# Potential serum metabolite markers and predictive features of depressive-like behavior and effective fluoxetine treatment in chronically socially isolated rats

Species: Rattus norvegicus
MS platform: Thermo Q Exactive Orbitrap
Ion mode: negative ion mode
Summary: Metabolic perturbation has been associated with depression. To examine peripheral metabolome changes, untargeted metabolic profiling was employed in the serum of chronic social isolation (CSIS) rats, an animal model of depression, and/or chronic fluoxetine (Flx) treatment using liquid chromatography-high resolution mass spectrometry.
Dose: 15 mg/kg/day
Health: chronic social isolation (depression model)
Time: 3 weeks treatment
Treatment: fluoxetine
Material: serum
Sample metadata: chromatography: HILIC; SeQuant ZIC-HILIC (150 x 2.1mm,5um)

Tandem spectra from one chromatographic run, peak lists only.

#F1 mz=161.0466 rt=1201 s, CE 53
[50.4264,54]
[52.0972,51]
[54.3090,53]
[54.3888,53]
[57.4064,70]
[61.7299,57]
[61.7738,62]
[64.4708,58]
[66.3261,58]
[73.0299,100]
[90.5354,73]
[100.5506,73]
[105.8111,65]
[131.0360,90]

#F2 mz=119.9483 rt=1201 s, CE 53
[57.6952,14]
[61.9882,100]
[67.7423,17]
[73.9384,16]
[95.3178,16]
[97.7417,16]
[102.0769,17]
[105.7552,16]

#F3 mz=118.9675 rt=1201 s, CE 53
[52.1600,84]
[55.4628,79]
[56.7027,88]
[61.4641,82]
[67.6255,80]
[74.7697,100]
[78.5021,84]
[83.6185,85]

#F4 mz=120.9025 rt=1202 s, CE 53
[64.0414,93]
[81.6616,100]
[114.3226,100]

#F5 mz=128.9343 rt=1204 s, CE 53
[67.5323,35]
[72.7507,34]
[77.6698,41]
[80.3388,51]
[84.9438,100]
[106.7860,38]
[116.2775,44]

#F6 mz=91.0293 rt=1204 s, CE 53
[53.4664,29]
[63.9399,31]
[64.1221,34]
[75.9264,37]
[91.0297,100]

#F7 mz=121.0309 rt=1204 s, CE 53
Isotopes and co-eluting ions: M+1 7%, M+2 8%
[50.4343,9]
[62.4756,10]
[63.0601,10]
[63.7102,9]
[65.8583,10]
[91.9746,13]
[97.2884,14]
[121.0310,100]

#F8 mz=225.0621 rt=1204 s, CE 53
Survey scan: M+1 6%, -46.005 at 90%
[59.2986,62]
[60.0655,66]
[92.1957,90]
[150.6385,90]
[217.2489,100]

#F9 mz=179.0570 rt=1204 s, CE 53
[91.9762,38]
[122.8955,41]
[122.9607,44]
[150.9555,100]

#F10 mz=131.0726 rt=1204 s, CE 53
[63.9007,55]
[85.0665,98]
[124.9032,70]
[131.0722,100]

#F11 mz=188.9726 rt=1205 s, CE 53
[59.0136,45]
[108.1082,47]
[127.1084,46]
[160.9782,100]
[184.0645,49]

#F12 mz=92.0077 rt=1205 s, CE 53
[59.0018,100]

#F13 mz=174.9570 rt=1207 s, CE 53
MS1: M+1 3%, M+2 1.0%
[90.9721,50]
[105.9596,2]
[118.9676,100]
[146.9624,83]
[174.9571,7]

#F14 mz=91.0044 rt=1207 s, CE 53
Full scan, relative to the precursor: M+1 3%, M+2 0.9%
[60.8904,100]
[82.2711,97]

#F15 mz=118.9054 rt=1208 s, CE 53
[51.0120,74]
[59.3729,100]
[61.5060,77]
[68.6098,83]
[69.9276,96]
[72.6369,93]
[78.6177,94]
[85.2464,88]

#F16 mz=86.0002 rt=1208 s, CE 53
[51.5957,34]
[60.0360,28]
[66.3364,33]
[74.1979,34]
[86.0003,100]

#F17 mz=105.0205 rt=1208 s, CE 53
[60.1799,55]
[71.0523,60]
[72.1034,51]
[88.6589,60]
[91.9738,100]

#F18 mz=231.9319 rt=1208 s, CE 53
[67.4857,89]
[68.7400,76]
[69.7775,72]
[73.1283,76]
[83.7515,74]
[86.8549,81]
[138.2502,100]
[201.2920,83]
[209.7048,95]
[230.0102,85]

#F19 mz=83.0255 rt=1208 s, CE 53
[51.4974,50]
[60.0665,42]
[83.0255,100]

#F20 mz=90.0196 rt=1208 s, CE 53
[82.4496,88]
[85.8638,100]

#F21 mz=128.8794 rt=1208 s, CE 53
[57.0236,21]
[58.8753,20]
[69.8664,24]
[77.6372,23]
[81.2748,24]
[83.8474,21]
[84.9438,100]
[90.4459,24]
[105.1838,32]
[120.5369,25]

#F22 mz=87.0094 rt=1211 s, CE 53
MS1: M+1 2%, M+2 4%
[87.0097,100]

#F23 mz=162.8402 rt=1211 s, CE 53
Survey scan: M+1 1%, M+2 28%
[67.7964,14]
[88.4721,19]
[88.9935,17]
[101.0276,16]
[102.7411,14]
[120.2484,17]
[162.8402,100]

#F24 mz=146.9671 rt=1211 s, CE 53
[60.0714,4]
[60.9322,4]
[61.9883,100]
[85.9862,4]
[87.9260,9]
[90.9721,20]
[96.1253,4]
[102.9498,9]
[118.9679,38]

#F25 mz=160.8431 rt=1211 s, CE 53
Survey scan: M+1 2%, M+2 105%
[59.0138,31]
[72.9985,19]
[80.4686,18]
[84.8032,19]
[88.6282,18]
[89.2962,24]
[92.8116,18]
[95.4857,19]
[109.7250,22]
[118.2310,18]
[160.8441,100]

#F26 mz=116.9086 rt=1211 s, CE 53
[59.0111,32]
[59.0139,31]
[91.9919,32]
[99.9269,100]

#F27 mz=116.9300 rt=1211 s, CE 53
[63.9802,41]
[99.9270,96]
[116.9301,100]

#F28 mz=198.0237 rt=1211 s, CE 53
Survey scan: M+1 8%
[63.0795,83]
[63.9624,83]
[91.9739,100]
[97.0718,64]

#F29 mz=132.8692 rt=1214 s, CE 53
[58.9117,8]
[83.8626,9]
[88.1747,10]
[95.0508,10]
[109.7362,9]
[121.5764,9]
[132.8690,100]

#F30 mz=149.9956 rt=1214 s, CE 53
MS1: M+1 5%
[79.0955,63]
[91.9214,71]
[102.1325,69]
[106.0061,100]

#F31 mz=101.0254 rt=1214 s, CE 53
[54.2627,82]
[60.3610,92]
[62.9639,86]
[68.1510,96]
[70.7490,85]
[75.0733,92]
[77.0279,91]
[79.8154,99]
[84.6300,100]

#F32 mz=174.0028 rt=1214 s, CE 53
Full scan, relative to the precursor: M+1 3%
[56.2923,6]
[61.9883,100]
[119.4483,7]
[147.7057,8]

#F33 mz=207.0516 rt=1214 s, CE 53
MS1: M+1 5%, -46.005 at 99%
[53.8106,77]
[70.0895,100]
[97.6240,98]
[171.0964,90]

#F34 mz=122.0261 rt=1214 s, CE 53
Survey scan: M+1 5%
[61.9884,54]
[85.9502,33]
[91.9741,37]
[93.8598,35]
[94.0307,99]
[122.0262,100]

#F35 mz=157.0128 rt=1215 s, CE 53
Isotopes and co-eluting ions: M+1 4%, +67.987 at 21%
[50.3932,22]
[52.3848,25]
[85.3987,25]
[89.0250,100]

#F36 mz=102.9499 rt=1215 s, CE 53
[57.0343,44]
[59.0137,100]
[73.0297,29]
[73.0665,23]

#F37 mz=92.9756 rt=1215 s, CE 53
[52.7383,92]
[62.8005,93]
[64.2729,99]
[72.1539,93]
[75.2584,95]
[84.3749,100]
[88.8060,98]

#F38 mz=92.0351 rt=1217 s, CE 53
[69.6466,5]
[74.0240,4]
[79.4931,4]
[88.3978,4]
[92.0353,100]

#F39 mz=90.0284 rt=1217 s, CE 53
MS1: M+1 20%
[52.2176,4]
[52.8933,3]
[53.7454,3]
[55.1985,4]
[70.3431,4]
[79.6798,4]
[79.8881,4]
[90.0285,100]

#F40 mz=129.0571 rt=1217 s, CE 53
[84.9437,100]
[107.7338,21]

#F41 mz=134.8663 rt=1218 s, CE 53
[51.8424,6]
[55.1392,7]
[79.9674,8]
[85.5591,7]
[86.5830,8]
[88.2638,7]
[96.7722,7]
[100.6819,7]
[103.8115,7]
[134.8667,100]

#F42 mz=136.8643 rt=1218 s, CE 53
[58.2267,19]
[71.0615,20]
[73.6133,21]
[77.5686,18]
[93.0351,100]
[93.8056,22]
[136.8638,63]

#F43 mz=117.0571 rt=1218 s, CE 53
[50.0147,31]
[73.0297,46]
[99.9269,100]
[117.0572,41]

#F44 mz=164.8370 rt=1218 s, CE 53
[50.0421,57]
[62.0117,61]
[98.1245,62]
[110.9382,65]
[136.9338,100]

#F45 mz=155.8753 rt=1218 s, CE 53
[57.9756,100]
[78.9948,15]
[83.2037,17]
[83.7983,17]
[94.7898,16]
[119.9952,19]

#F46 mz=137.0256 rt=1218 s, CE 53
[57.2389,27]
[93.0357,100]
[118.6292,30]
[132.5589,30]

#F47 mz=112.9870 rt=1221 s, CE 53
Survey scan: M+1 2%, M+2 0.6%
[58.1905,3]
[63.9967,3]
[65.5136,4]
[68.1236,3]
[68.9958,100]
[75.3156,5]

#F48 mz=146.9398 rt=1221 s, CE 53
[57.9071,3]
[61.9883,100]
[86.0727,4]
[87.9261,8]
[89.0255,4]
[90.9721,13]
[91.9754,4]
[102.9500,7]
[118.9678,13]

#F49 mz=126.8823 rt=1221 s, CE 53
[55.9714,29]
[61.6155,43]
[82.9465,100]
[126.8825,43]

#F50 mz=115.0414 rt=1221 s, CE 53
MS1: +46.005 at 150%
[52.7245,92]
[70.9521,100]
[80.4442,86]
[111.3114,93]

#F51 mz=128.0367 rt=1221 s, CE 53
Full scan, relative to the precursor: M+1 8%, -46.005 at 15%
[87.0002,61]
[113.8809,57]
[114.0807,63]
[128.0368,100]

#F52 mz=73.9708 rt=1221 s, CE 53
[50.9543,82]
[56.0206,94]
[60.7588,100]
[61.8909,97]

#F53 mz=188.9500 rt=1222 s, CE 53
[68.4226,79]
[100.3169,89]
[103.2808,91]
[122.3583,100]
[131.1348,87]
[160.0969,91]

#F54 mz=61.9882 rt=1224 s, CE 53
[61.9884,100]

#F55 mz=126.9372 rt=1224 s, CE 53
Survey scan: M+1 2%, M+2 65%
[82.9466,100]
[105.7502,19]

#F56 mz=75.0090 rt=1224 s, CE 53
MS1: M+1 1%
[51.3801,7]
[66.5305,7]
[75.0091,100]

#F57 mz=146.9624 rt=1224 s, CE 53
[61.9883,100]
[87.9261,7]
[89.0254,11]
[90.9722,9]
[118.9677,17]
[137.9630,5]

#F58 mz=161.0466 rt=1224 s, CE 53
[63.9735,54]
[73.0294,100]
[83.8671,55]
[91.8721,54]

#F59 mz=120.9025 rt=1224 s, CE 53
[55.4832,67]
[57.8834,60]
[58.3711,61]
[60.1637,74]
[67.0793,71]
[84.6227,85]
[92.0277,100]

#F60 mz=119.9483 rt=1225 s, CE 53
[50.8677,12]
[58.0841,11]
[61.9883,100]
[72.5928,16]
[72.7995,11]
[85.7282,12]
[103.6851,13]
[107.9477,13]
